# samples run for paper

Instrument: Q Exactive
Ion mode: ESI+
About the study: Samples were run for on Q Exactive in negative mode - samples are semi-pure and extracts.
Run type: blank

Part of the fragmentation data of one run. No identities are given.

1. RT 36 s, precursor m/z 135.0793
>50%: 135.079,94.053,93.045 | 15-50%: 88.076 | 4-15%: 91.055,84.032,79.055,55.935

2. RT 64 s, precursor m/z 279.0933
>50%: 279.093 | 15-50%: 219.057,149.024 | <4%: 71.086

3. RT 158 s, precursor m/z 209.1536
>50%: 209.154 | 4-15%: 193.898,181.096,139.124,95.086,85.076,65.887,57.071,55.055

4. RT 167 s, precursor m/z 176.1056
>50%: 176.106,135.079,82.053 | 15-50%: 134.071,95.061,94.053 | 4-15%: 161.082,153.090,120.056,108.069

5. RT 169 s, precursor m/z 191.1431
>50%: 191.144,149.082 | 15-50%: 150.103 | 4-15%: 151.098,110.073,109.076,108.056,80.050,67.030,51.925

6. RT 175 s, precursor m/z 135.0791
>50%: 135.079,94.053,93.045 | 4-15%: 84.032

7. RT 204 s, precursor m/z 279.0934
>50%: 279.094 | 15-50%: 219.057,149.023 | <4%: 263.739,255.809,136.085,108.134,62.087

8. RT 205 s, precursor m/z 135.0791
>50%: 135.079,94.053,93.045 | 4-15%: 84.032

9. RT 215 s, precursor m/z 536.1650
>50%: 299.061 | 15-50%: 300.062,167.056,149.045 | 4-15%: 344.978,281.053,273.039,223.065,91.058,73.048

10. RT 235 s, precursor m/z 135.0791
>50%: 135.079,94.053,93.045 | 4-15%: 95.061,84.032

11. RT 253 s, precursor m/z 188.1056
>50%: 188.106,147.079,65.027 | 15-50%: 147.067,106.053 | 4-15%: 165.090,161.083,148.088,146.072,107.061

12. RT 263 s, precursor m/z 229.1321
>50%: 188.106 | 15-50%: 187.098,147.066 | 4-15%: 189.110,176.010,175.988,147.078,106.040,99.885,65.027

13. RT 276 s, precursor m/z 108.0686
>50%: 108.069 | 15-50%: 67.042,67.030 | 4-15%: 93.045,81.058,80.050,68.050,66.035

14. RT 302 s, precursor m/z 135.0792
>50%: 135.079,94.053,93.045 | 4-15%: 84.032

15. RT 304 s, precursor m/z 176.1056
>50%: 176.106,135.079,82.053 | 15-50%: 134.071,95.061,94.053 | 4-15%: 161.082,153.090,120.056,108.069

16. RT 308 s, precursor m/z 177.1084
>50%: 135.079,82.053 | 15-50%: 177.110,175.098,136.083,134.071,95.061 | 4-15%: 161.082,108.069,94.053

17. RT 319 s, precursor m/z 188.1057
>50%: 188.106,147.079,65.027 | 15-50%: 106.053 | 4-15%: 165.090,162.090,148.087,147.067,146.072,139.051

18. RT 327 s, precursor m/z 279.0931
>50%: 279.092 | 15-50%: 219.057,149.024 | 4-15%: 105.855

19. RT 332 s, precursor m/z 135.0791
>50%: 135.079,94.053,93.045 | 4-15%: 84.032

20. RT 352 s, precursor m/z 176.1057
>50%: 176.106,135.079 | 15-50%: 136.083,134.071,95.061,82.053 | 4-15%: 161.083,120.056,108.069,94.053

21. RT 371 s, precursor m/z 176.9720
>50%: 136.087 | 15-50%: 154.098,149.082,137.095,136.075,135.067,134.071,109.076,95.061,82.053

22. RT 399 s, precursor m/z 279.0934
>50%: 279.093 | 15-50%: 219.057,149.023 | <4%: 87.998,71.086

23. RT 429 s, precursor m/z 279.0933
>50%: 279.093 | 15-50%: 219.057,149.024 | 4-15%: 119.072 | <4%: 157.877,136.112,95.072,88.918,53.984

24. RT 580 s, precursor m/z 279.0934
>50%: 279.093 | 15-50%: 219.057,149.023 | <4%: 244.035,64.994

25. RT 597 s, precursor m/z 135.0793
>50%: 135.079,94.053,93.045 | 15-50%: 88.040 | 4-15%: 84.033,67.035,55.935,50.980

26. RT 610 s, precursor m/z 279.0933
>50%: 279.093 | 15-50%: 219.057,149.023 | <4%: 134.897

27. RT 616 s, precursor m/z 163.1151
>50%: 113.964 | 15-50%: 131.974,72.938 | 4-15%: 90.948,55.935

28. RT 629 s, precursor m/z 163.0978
>50%: 113.964 | 15-50%: 131.974,72.938 | 4-15%: 163.098,135.081,122.072,90.948

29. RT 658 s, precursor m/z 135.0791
>50%: 135.079,94.053,93.045 | 4-15%: 95.061,84.032

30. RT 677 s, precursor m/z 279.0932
>50%: 279.094 | 15-50%: 219.058,149.024 | 4-15%: 146.121,100.102
